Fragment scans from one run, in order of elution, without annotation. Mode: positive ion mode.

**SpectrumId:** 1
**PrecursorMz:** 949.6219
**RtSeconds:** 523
Peak m/z	Relative (%)
104.107	10.6
129.101	2.3
184.073	24.9
478.327	7.7
479.330	2.0
496.338	100.0
497.341	28.3
498.345	6.3

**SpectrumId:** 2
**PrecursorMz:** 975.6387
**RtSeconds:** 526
Peak m/z	Relative (%)
104.106	10.9
120.080	3.4
136.077	2.6
184.073	24.3
339.286	4.4
459.248	2.1
478.326	2.9
496.338	100.0
497.340	25.0
498.349	6.9
518.318	4.2
519.324	2.2

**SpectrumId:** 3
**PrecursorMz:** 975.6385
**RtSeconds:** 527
Peak m/z	Relative (%)
104.106	8.9
117.065	2.8
129.102	5.2
136.078	3.3
157.099	3.2
159.090	4.0
184.073	28.2
199.184	2.8
213.086	3.5
283.142	5.1
339.291	6.2
478.329	7.3
479.328	4.2
496.339	100.0
497.342	31.9
498.350	3.0
518.316	4.2
522.356	4.5

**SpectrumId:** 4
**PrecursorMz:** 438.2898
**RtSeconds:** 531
Peak m/z	Relative (%)
98.981	3.2
127.993	2.2
140.065	2.3
142.024	2.4
155.007	8.7
240.260	2.3
266.139	2.3
266.280	100.0
267.282	21.1
268.286	3.8
269.291	2.1
284.289	25.9
285.294	5.8
364.254	9.1
420.283	9.6
421.288	2.2
422.281	2.6
438.289	10.4

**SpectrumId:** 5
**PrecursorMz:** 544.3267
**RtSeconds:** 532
Peak m/z	Relative (%)
98.981	13.2
104.104	33.4
135.120	9.4
137.130	9.3
146.977	32.5
184.071	100.0
258.111	15.2
261.905	9.2
263.242	9.6
339.284	36.6
340.279	15.1
347.171	12.6
363.280	10.2
378.071	8.8
476.214	11.4
485.252	39.5
528.331	11.0
544.325	28.4

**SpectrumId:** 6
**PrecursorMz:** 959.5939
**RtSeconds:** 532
Peak m/z	Relative (%)
129.099	2.5
155.008	3.7
184.068	2.8
216.059	5.6
265.244	2.7
308.289	5.7
309.294	2.9
339.284	91.5
340.286	23.5
341.287	3.0
419.249	9.0
462.290	28.1
463.292	7.3
480.300	100.0
481.304	22.3
482.306	4.1
482.346	2.6

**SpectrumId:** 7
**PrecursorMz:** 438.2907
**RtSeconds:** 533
Peak m/z	Relative (%)
98.984	2.8
140.065	2.2
142.022	2.0
155.006	8.5
266.280	100.0
267.282	23.6
284.289	35.3
285.294	4.2
364.255	9.3
420.280	9.4
421.287	3.6
438.290	8.2

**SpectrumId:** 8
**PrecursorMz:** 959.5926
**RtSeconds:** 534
Peak m/z	Relative (%)
155.009	3.5
198.049	2.0
216.059	4.1
308.289	8.9
339.284	79.6
340.287	18.4
341.290	3.4
419.247	7.8
420.248	2.8
462.290	20.5
463.292	7.2
480.300	100.0
481.302	24.7
482.304	4.2

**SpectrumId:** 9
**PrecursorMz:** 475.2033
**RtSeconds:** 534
Peak m/z	Relative (%)
95.084	9.9
111.083	9.0
135.114	9.7
136.924	8.1
136.951	7.6
139.144	8.3
174.942	7.7
198.045	14.5
228.973	8.6
266.295	7.8
272.107	8.3
308.286	25.9
339.282	100.0
405.162	7.6
455.845	8.2
457.194	8.1
458.199	7.8
475.203	15.9

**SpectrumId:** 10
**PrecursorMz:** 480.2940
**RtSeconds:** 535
Peak m/z	Relative (%)
121.097	2.1
135.111	3.4
155.004	3.9
173.015	2.9
216.056	2.1
265.243	3.7
308.284	16.9
309.287	3.0
339.278	100.0
340.281	19.0
341.283	3.2

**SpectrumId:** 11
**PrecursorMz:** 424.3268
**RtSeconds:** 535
Peak m/z	Relative (%)
95.083	8.8
107.081	7.0
109.097	12.9
137.130	7.0
144.098	14.2
147.110	6.8
157.045	7.0
163.144	6.6
175.140	6.9
179.137	6.0
241.133	5.5
253.137	6.2
255.151	9.7
263.227	16.0
264.228	7.0
269.162	6.2
365.262	6.6
424.327	100.0

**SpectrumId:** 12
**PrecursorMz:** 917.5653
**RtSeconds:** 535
Peak m/z	Relative (%)
104.105	22.2
120.078	14.2
129.098	18.2
136.070	18.7
141.095	14.6
266.278	12.4
339.276	99.7
340.279	32.1
419.237	14.8
438.283	53.2
439.288	14.7
462.278	42.7
463.287	17.8
480.289	100.0
481.292	19.5
522.339	14.0
544.321	15.9
690.361	13.2

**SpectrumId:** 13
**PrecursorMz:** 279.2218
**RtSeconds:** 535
Peak m/z	Relative (%)
95.082	15.1
118.916	25.3
123.113	7.6
124.995	7.2
131.080	8.1
135.112	8.2
136.926	100.0
145.094	9.4
154.936	40.0
162.939	8.2
171.030	7.8
172.944	8.1
173.127	9.9
180.952	17.0
184.069	15.1
190.954	8.2
192.951	22.7
210.961	19.8

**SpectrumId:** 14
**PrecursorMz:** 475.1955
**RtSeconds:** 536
Peak m/z	Relative (%)
120.093	11.3
121.097	20.6
133.122	15.3
136.921	12.6
147.021	10.2
172.954	10.2
174.098	11.7
205.040	10.6
210.961	12.2
242.159	10.8
247.245	11.1
308.285	10.4
339.218	12.7
339.277	100.0
383.179	11.5
409.206	12.6
419.194	10.2
470.148	10.6

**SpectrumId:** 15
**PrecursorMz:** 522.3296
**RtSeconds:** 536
Peak m/z	Relative (%)
104.102	17.9
124.993	6.5
166.054	2.1
184.065	100.0
185.066	6.1
258.096	2.5
339.270	3.9
504.318	3.5
522.328	15.4

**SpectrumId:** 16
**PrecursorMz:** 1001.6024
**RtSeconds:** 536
Peak m/z	Relative (%)
104.101	10.8
105.104	2.1
184.063	17.5
504.315	4.6
522.327	100.0
523.329	26.3
524.330	4.4

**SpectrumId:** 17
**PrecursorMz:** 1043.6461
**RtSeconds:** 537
Peak m/z	Relative (%)
104.101	17.8
184.063	24.4
185.067	2.9
504.317	6.2
505.319	2.5
522.327	100.0
523.330	32.6
524.330	5.6
544.306	2.7
1043.648	12.0

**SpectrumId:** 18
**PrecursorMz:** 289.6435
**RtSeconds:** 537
Peak m/z	Relative (%)
104.102	24.4
124.993	64.8
166.053	34.3
181.017	30.5
184.063	100.0
185.007	28.6
185.064	23.5
196.919	59.5
199.926	76.5
206.915	29.9
214.926	28.2
223.994	33.5
237.980	41.9
240.089	29.2
240.942	30.7
252.943	30.3
255.990	49.0
256.930	26.0

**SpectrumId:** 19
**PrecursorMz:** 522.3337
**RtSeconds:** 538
Peak m/z	Relative (%)
104.103	19.2
124.994	7.6
166.055	2.1
184.066	100.0
185.068	5.3
258.098	2.5
339.274	3.9
504.321	3.4
522.332	14.0

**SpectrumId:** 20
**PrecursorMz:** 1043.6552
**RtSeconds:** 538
Peak m/z	Relative (%)
104.102	23.5
184.065	38.2
185.069	2.7
504.320	6.5
505.322	2.6
522.331	100.0
523.334	32.9
524.337	6.0
536.342	2.8
544.312	2.4
545.310	2.4
1043.654	12.9

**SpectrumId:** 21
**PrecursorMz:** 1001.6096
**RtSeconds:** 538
Peak m/z	Relative (%)
104.102	11.8
184.064	22.3
185.070	3.5
504.319	3.0
505.324	2.5
522.330	100.0
523.332	25.3
524.333	6.3

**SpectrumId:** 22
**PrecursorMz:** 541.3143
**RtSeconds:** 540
Peak m/z	Relative (%)
104.104	33.3
125.092	5.2
146.978	30.6
184.067	20.4
185.068	14.0
187.145	6.3
203.042	5.9
284.000	5.8
323.754	5.5
339.278	27.2
340.287	6.4
475.197	7.6
485.250	100.0
486.252	17.4
504.327	8.7
505.329	5.5
516.957	5.5
522.357	10.2

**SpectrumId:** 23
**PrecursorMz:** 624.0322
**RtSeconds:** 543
Peak m/z	Relative (%)
393.969	2.7
415.970	2.0
455.986	3.1
475.993	3.4
477.990	5.1
540.004	12.3
558.015	5.2
622.029	100.0
624.032	2.4

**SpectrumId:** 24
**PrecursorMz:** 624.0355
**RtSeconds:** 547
Peak m/z	Relative (%)
331.954	2.4
351.958	2.3
393.969	2.7
413.975	2.0
415.971	2.8
455.986	2.8
475.994	3.2
477.989	4.4
540.004	13.3
558.015	4.8
622.028	100.0
624.033	2.3

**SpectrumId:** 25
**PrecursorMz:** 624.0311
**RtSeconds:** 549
Peak m/z	Relative (%)
331.952	2.7
393.970	3.1
413.973	2.1
415.972	2.2
455.987	2.7
475.992	3.1
477.988	6.0
540.004	13.8
558.016	3.8
622.029	100.0
624.036	2.4

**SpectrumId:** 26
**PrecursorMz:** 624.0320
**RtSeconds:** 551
Peak m/z	Relative (%)
393.970	2.9
413.977	3.2
455.986	2.2
475.993	3.2
477.988	6.4
540.005	15.1
558.017	4.9
622.029	100.0
624.030	3.4

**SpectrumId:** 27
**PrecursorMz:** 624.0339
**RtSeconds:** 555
Peak m/z	Relative (%)
393.968	4.4
415.973	2.2
455.986	2.9
475.991	3.4
477.988	4.9
540.004	15.5
558.017	5.3
622.029	100.0
624.031	2.5

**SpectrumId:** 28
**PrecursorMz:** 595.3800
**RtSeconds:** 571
Peak m/z	Relative (%)
158.045	12.0
162.922	10.9
171.059	11.1
184.076	9.0
235.129	14.5
259.963	11.2
297.027	9.8
301.137	12.5
307.819	10.9
313.213	11.4
313.276	11.1
317.111	19.8
319.223	17.0
330.081	9.3
339.294	12.2
473.349	13.2
507.214	13.1
595.380	100.0

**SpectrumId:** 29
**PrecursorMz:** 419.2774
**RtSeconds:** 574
Peak m/z	Relative (%)
98.039	7.9
98.983	7.9
136.928	10.4
149.021	8.1
149.135	9.7
153.000	8.7
155.011	11.7
155.068	8.6
184.076	8.1
197.889	8.7
229.061	8.0
237.081	9.0
238.878	10.7
285.896	7.7
292.814	7.7
312.777	8.7
358.889	8.0
419.275	100.0

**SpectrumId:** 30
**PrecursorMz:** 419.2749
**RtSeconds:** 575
Peak m/z	Relative (%)
95.084	8.2
120.959	9.1
165.002	9.6
183.115	8.3
185.035	9.4
206.073	10.2
228.183	10.6
235.066	9.9
289.017	9.2
293.132	16.4
316.946	9.4
319.787	8.8
322.180	8.8
342.077	8.8
362.271	8.2
382.319	8.9
393.707	11.1
419.273	100.0

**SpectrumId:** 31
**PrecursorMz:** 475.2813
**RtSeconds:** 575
Peak m/z	Relative (%)
131.084	38.7
136.060	48.6
139.090	39.4
143.035	46.5
145.102	42.3
183.979	41.6
240.007	40.1
246.842	43.7
266.819	39.4
270.043	50.7
282.194	40.8
297.044	40.1
300.721	38.7
339.212	38.7
395.113	42.3
406.009	62.0
468.992	40.1
473.344	100.0

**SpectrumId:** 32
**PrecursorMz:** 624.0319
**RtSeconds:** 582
Peak m/z	Relative (%)
331.956	2.3
393.970	3.5
415.972	2.7
455.987	2.7
475.990	3.6
477.988	5.3
540.005	13.0
541.007	2.2
558.015	4.4
622.029	100.0
624.031	2.7

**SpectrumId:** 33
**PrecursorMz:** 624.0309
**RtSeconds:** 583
Peak m/z	Relative (%)
393.968	2.7
413.975	2.4
415.970	2.2
455.987	2.7
475.991	3.9
477.988	4.9
540.004	13.8
558.013	4.4
622.028	100.0
624.032	2.8

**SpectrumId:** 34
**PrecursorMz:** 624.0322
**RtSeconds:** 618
Peak m/z	Relative (%)
331.951	2.4
393.970	2.8
413.978	2.1
415.971	2.0
455.985	3.2
475.993	3.4
477.990	4.3
540.005	14.8
541.006	2.5
558.015	5.8
622.029	100.0
624.032	3.5

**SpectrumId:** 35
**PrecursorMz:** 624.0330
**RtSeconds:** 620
Peak m/z	Relative (%)
393.970	4.1
413.975	2.6
415.973	2.3
455.986	3.8
475.993	3.7
477.988	5.8
540.006	14.2
541.007	2.5
558.014	6.1
622.028	100.0
624.032	3.7

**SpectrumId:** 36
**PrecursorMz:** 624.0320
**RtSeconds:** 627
Peak m/z	Relative (%)
393.967	3.5
413.975	2.3
415.973	2.2
455.985	2.5
475.993	3.4
477.989	5.5
540.004	12.4
541.006	2.7
558.016	4.6
622.029	100.0
624.031	2.9

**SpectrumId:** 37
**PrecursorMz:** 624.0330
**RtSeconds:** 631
Peak m/z	Relative (%)
289.942	2.1
393.969	3.6
413.974	3.7
415.970	3.9
455.987	3.3
475.992	4.0
477.988	5.9
540.005	14.5
541.009	2.5
558.015	5.4
622.029	100.0
624.031	3.1

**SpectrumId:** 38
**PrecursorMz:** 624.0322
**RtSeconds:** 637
Peak m/z	Relative (%)
331.953	2.5
393.971	3.7
413.976	2.3
415.973	2.7
455.985	2.9
475.992	2.8
477.989	5.8
540.006	15.9
541.006	2.5
558.016	4.6
622.029	100.0
624.035	2.9

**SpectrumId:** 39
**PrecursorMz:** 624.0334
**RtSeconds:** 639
Peak m/z	Relative (%)
393.969	2.8
413.976	2.4
415.971	2.3
455.986	2.7
475.994	3.1
477.988	6.1
540.005	13.1
558.013	4.7
622.029	100.0
624.034	2.9

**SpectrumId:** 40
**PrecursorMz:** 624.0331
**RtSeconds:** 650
Peak m/z	Relative (%)
289.943	2.0
393.970	4.5
413.977	2.3
415.974	2.6
455.986	2.3
475.990	3.5
477.987	6.6
540.005	12.9
558.014	5.5
622.029	100.0
624.036	2.4

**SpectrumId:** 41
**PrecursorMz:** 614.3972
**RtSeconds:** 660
Peak m/z	Relative (%)
169.968	11.6
201.002	12.2
220.058	10.3
222.033	14.5
236.044	10.4
238.064	12.2
264.080	12.5
277.087	26.8
278.094	15.7
281.079	10.9
291.104	16.0
295.098	12.1
332.138	12.8
332.166	15.2
334.159	100.0
335.163	37.1
336.175	17.9
337.166	18.2

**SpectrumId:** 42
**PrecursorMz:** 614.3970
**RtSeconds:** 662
Peak m/z	Relative (%)
109.103	10.2
150.986	11.2
188.027	10.6
206.053	12.6
212.054	16.3
223.045	12.9
224.047	15.8
230.051	10.6
242.075	10.8
264.079	12.9
278.094	20.9
309.173	10.8
332.143	12.4
334.156	100.0
335.162	16.4
351.173	10.6
356.134	10.8
496.079	10.5

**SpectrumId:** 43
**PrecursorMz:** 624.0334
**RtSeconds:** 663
Peak m/z	Relative (%)
393.969	3.5
415.971	2.0
455.986	2.3
475.993	2.6
477.988	5.6
540.004	12.0
541.006	2.1
558.016	4.7
622.029	100.0
624.035	2.7

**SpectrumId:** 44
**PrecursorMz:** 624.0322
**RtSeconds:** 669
Peak m/z	Relative (%)
331.953	2.4
393.972	3.1
415.972	2.6
455.985	3.0
475.992	4.0
477.988	5.8
540.004	15.9
558.015	4.8
622.029	100.0
624.030	3.4

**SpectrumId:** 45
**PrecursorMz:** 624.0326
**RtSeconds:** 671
Peak m/z	Relative (%)
331.953	3.3
351.959	2.2
393.970	4.6
413.976	2.4
415.972	2.2
455.987	3.9
475.993	2.9
477.987	7.4
540.005	15.5
541.008	2.3
558.015	5.1
622.030	100.0
624.034	2.1

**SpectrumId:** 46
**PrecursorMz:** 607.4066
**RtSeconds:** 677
Peak m/z	Relative (%)
111.957	17.0
141.965	14.9
169.994	23.2
173.987	15.6
184.012	23.3
198.026	14.6
226.055	17.3
301.126	14.7
301.202	23.6
308.135	14.7
310.149	28.2
311.153	14.4
312.159	26.5
329.167	18.6
347.177	20.3
349.195	16.1
351.214	100.0
352.219	16.1

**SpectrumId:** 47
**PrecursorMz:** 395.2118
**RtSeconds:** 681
Peak m/z	Relative (%)
100.964	28.7
126.965	26.3
152.992	36.1
155.010	31.3
158.993	41.3
167.032	42.4
170.992	51.4
173.008	74.8
174.985	100.0
184.983	49.2
185.006	38.7
189.001	59.5
198.999	29.3
199.022	44.9
200.989	28.5
201.017	36.6
313.161	33.2
331.169	32.2

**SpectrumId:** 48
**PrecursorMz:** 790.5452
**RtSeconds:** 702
Peak m/z	Relative (%)
120.081	12.8
124.996	15.6
146.983	9.8
173.126	12.4
177.164	10.0
184.072	100.0
185.078	40.5
228.061	10.3
245.220	10.0
257.139	10.4
289.278	11.5
603.528	26.2
604.535	11.0
605.544	74.4
606.542	29.1
607.548	9.8
631.931	11.8
654.480	9.7

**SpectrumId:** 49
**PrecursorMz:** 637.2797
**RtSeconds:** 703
Peak m/z	Relative (%)
127.986	7.1
239.039	6.0
269.086	6.2
315.817	6.7
324.080	6.0
337.010	20.9
337.075	6.6
393.071	33.0
423.244	6.1
470.098	7.3
518.046	6.2
525.163	25.1
526.165	13.7
581.072	6.6
581.218	100.0
582.222	16.0
583.230	12.1
637.280	20.2

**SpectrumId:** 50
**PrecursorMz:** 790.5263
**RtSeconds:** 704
Peak m/z	Relative (%)
136.075	11.5
184.065	100.0
185.071	11.4
198.117	10.3
255.162	6.2
268.304	6.1
330.195	6.8
339.273	7.3
341.285	9.5
387.181	6.0
476.017	6.2
603.505	14.9
604.507	14.0
605.523	37.1
606.530	22.7
627.330	6.5
721.043	6.4
788.585	8.6

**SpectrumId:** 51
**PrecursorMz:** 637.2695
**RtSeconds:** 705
Peak m/z	Relative (%)
147.107	15.3
159.077	4.0
239.033	16.0
296.099	4.4
337.004	52.0
338.010	5.6
393.064	50.0
394.066	13.4
449.117	3.4
469.090	14.5
470.099	5.4
525.150	57.1
526.154	10.5
527.169	3.7
581.210	100.0
582.215	46.2
583.216	8.4
637.271	33.9

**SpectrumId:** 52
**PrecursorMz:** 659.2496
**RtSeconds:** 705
Peak m/z	Relative (%)
126.051	4.6
136.055	5.3
136.071	5.2
151.166	5.2
184.067	6.1
185.992	4.6
204.073	5.0
301.127	5.8
302.932	6.3
325.174	4.7
332.952	5.4
381.190	5.4
391.144	7.1
433.171	4.7
583.214	7.4
616.139	6.4
625.280	4.7
659.249	100.0

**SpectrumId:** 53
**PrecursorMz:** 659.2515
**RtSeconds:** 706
Peak m/z	Relative (%)
110.069	7.6
135.000	6.4
143.945	6.7
152.050	6.5
213.871	6.7
272.081	6.6
282.254	6.3
318.148	6.5
393.061	7.0
411.882	7.3
490.941	6.7
503.520	6.3
541.212	6.4
600.993	7.1
601.086	7.0
637.273	6.8
639.272	10.4
659.251	100.0

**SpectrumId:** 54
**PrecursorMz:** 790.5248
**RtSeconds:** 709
Peak m/z	Relative (%)
95.080	11.4
110.066	10.1
124.995	11.6
136.071	13.3
155.002	11.3
184.065	100.0
185.068	16.1
265.240	9.3
267.255	9.9
339.279	11.2
341.287	15.2
352.272	15.4
603.509	15.7
604.510	9.6
605.525	54.6
606.529	23.1
607.532	10.1
788.581	12.2

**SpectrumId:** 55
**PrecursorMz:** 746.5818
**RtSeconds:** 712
Peak m/z	Relative (%)
136.074	9.6
184.069	100.0
193.087	11.3
215.087	8.8
219.094	9.1
227.053	8.3
318.139	8.4
366.234	8.0
381.185	9.7
383.109	8.0
410.163	8.4
430.675	8.3
563.439	8.7
603.516	27.2
606.544	9.5
611.895	11.2
644.687	8.5
746.585	9.1

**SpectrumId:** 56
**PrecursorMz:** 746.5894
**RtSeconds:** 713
Peak m/z	Relative (%)
95.083	7.4
135.123	8.1
136.073	8.6
184.071	100.0
185.075	15.4
187.066	7.5
296.814	7.5
311.147	7.5
317.133	7.4
341.294	10.3
474.149	7.6
529.766	7.5
545.134	7.6
603.530	29.7
604.523	7.8
605.536	13.0
606.550	9.8
643.102	8.4

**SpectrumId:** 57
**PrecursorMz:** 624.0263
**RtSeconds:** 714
Peak m/z	Relative (%)
331.949	2.5
393.966	3.1
413.972	2.1
415.968	2.1
455.982	2.3
475.987	2.8
477.984	5.2
540.000	13.0
541.002	2.6
558.010	3.7
622.023	100.0
624.026	2.6

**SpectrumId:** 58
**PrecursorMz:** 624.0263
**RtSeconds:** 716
Peak m/z	Relative (%)
331.949	2.8
393.966	3.0
413.974	3.1
455.982	2.5
475.988	3.3
477.983	6.9
540.000	12.5
541.000	2.2
558.010	6.5
622.023	100.0
624.027	2.7

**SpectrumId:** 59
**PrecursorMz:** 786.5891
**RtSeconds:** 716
Peak m/z	Relative (%)
91.054	2.5
104.107	2.5
136.077	2.7
173.131	2.8
184.071	100.0
185.074	10.5
186.079	2.5
194.108	2.5
195.076	2.9
236.171	3.1
264.245	2.6
421.193	3.3
451.961	3.3
551.312	3.1
603.527	8.4
605.543	10.1
639.414	2.5
784.568	2.9

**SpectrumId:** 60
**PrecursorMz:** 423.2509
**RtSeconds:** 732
Peak m/z	Relative (%)
158.997	25.7
167.039	25.9
169.054	31.8
170.995	67.2
172.989	28.8
173.011	93.8
174.991	56.0
176.985	28.5
181.053	36.2
185.013	27.1
186.978	31.5
189.008	100.0
195.069	27.3
199.002	35.4
341.199	39.7
343.195	29.4
359.209	32.6
361.197	27.1

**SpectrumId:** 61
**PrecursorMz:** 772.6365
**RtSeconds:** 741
Peak m/z	Relative (%)
130.072	7.4
166.061	7.4
180.150	7.3
184.079	100.0
185.084	10.5
205.165	7.1
212.107	7.2
235.140	8.1
303.872	10.0
339.298	7.7
353.203	7.8
373.235	8.4
400.757	7.7
443.743	7.7
478.805	10.7
520.311	11.1
629.566	10.4
770.641	7.3

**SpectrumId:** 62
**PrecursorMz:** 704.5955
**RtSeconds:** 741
Peak m/z	Relative (%)
155.997	6.3
173.015	6.1
184.079	100.0
185.082	10.8
191.923	7.1
198.040	11.4
247.147	7.1
272.993	6.0
313.287	6.1
332.259	5.8
338.204	9.1
339.297	9.8
343.233	6.2
357.216	8.4
375.229	8.3
386.895	5.9
453.286	6.8
553.792	6.5

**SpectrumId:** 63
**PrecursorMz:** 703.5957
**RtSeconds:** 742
Peak m/z	Relative (%)
85.000	4.3
129.976	4.3
184.080	100.0
184.122	5.0
185.021	4.6
185.085	8.5
234.153	5.2
240.131	4.7
250.108	4.9
261.277	4.6
305.982	5.7
331.035	5.5
335.036	4.5
339.301	5.9
359.224	4.3
382.240	4.9
505.138	4.4
507.039	4.5

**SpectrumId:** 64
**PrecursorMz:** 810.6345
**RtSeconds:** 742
Peak m/z	Relative (%)
129.112	10.9
182.086	10.3
184.081	100.0
184.848	9.7
189.107	10.6
208.005	31.5
258.975	10.6
281.242	11.5
324.209	13.1
417.246	9.7
435.179	11.0
456.245	9.7
627.558	10.9
629.571	19.6
749.545	12.8
751.557	14.0
808.687	14.4
810.625	15.8

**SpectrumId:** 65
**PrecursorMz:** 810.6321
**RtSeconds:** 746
Peak m/z	Relative (%)
110.079	10.4
125.009	9.6
170.061	10.8
184.080	100.0
197.050	11.0
208.005	37.7
341.301	10.4
342.318	11.4
382.783	10.7
387.206	9.9
562.346	10.0
605.558	10.0
627.550	13.9
628.553	10.7
629.579	15.0
807.650	13.6
807.999	9.9
810.631	17.3

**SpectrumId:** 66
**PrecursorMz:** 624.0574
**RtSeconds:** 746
Peak m/z	Relative (%)
393.984	3.3
413.993	2.6
415.989	2.1
456.005	3.1
476.012	3.3
478.007	7.1
540.027	11.2
541.030	2.3
558.040	5.4
622.054	100.0
624.061	3.1

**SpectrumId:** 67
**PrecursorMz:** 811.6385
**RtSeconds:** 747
Peak m/z	Relative (%)
78.920	6.6
120.974	8.3
146.987	7.1
158.975	6.8
166.065	6.8
184.080	100.0
199.115	8.2
208.008	28.2
217.097	7.6
341.161	7.0
342.322	6.6
377.914	7.3
492.100	7.2
627.554	16.1
629.577	15.9
682.392	7.0
809.573	10.6
811.635	10.2

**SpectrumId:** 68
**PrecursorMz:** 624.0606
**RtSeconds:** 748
Peak m/z	Relative (%)
331.967	3.2
393.988	3.3
413.996	2.6
456.006	2.6
476.013	3.9
478.010	6.0
540.029	13.5
541.034	2.3
558.042	5.3
622.056	100.0
624.060	3.9

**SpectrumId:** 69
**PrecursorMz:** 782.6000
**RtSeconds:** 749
Peak m/z	Relative (%)
146.987	20.1
148.117	5.0
172.816	5.7
178.071	5.1
184.080	100.0
185.085	7.7
213.165	5.0
239.245	5.4
261.175	4.9
264.278	5.1
391.334	4.9
392.315	8.3
577.537	5.5
599.523	12.6
721.510	6.0
723.519	11.9
724.522	5.1
782.610	9.1

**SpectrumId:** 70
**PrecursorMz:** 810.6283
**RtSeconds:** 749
Peak m/z	Relative (%)
120.973	19.8
129.110	12.6
146.987	23.3
159.101	13.9
184.082	100.0
186.083	13.7
208.007	38.3
233.154	12.8
289.270	12.6
314.195	12.8
391.189	16.3
625.534	13.0
627.554	14.6
629.572	23.7
637.218	12.6
751.563	14.3
808.622	16.7
810.630	18.9

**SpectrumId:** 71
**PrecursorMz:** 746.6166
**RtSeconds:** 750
Peak m/z	Relative (%)
104.059	11.1
123.940	14.4
124.974	10.6
125.007	19.7
127.094	11.6
129.107	9.8
135.123	10.3
138.146	11.3
151.153	10.5
184.081	100.0
308.302	20.3
577.558	12.0
603.554	11.6
604.559	22.2
605.569	54.2
606.572	12.4
607.581	12.8
631.604	10.5

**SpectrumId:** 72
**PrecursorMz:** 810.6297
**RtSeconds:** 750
Peak m/z	Relative (%)
125.005	11.7
126.063	6.7
135.102	7.7
146.989	10.2
184.081	100.0
187.152	7.6
208.004	13.1
230.140	6.9
240.136	6.8
281.162	8.2
340.145	8.2
363.206	7.6
371.232	7.3
627.564	10.5
629.568	8.6
807.635	7.0
808.610	7.5
810.640	11.8

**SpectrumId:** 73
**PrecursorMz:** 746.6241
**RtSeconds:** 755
Peak m/z	Relative (%)
104.105	5.2
137.138	5.0
149.133	9.1
173.131	5.3
184.079	100.0
184.113	6.9
185.081	12.5
286.239	6.9
317.254	5.2
327.227	5.1
468.414	5.5
582.255	5.2
603.439	5.9
603.550	9.7
605.571	28.1
605.628	6.3
605.692	5.2
606.574	6.8

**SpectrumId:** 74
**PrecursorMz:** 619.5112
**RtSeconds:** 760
Peak m/z	Relative (%)
269.947	14.9
287.961	6.7
289.955	6.8
331.965	16.5
351.975	8.7
393.984	21.1
395.980	7.2
413.995	25.1
415.987	13.6
456.000	23.4
476.008	26.8
478.005	40.2
478.999	7.2
494.017	8.7
540.025	100.0
541.028	12.9
558.035	43.7
619.515	8.8

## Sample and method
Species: Homo sapiens
Instrument: maXis
This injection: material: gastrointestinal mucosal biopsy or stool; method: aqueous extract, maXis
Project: Human dataset
Repository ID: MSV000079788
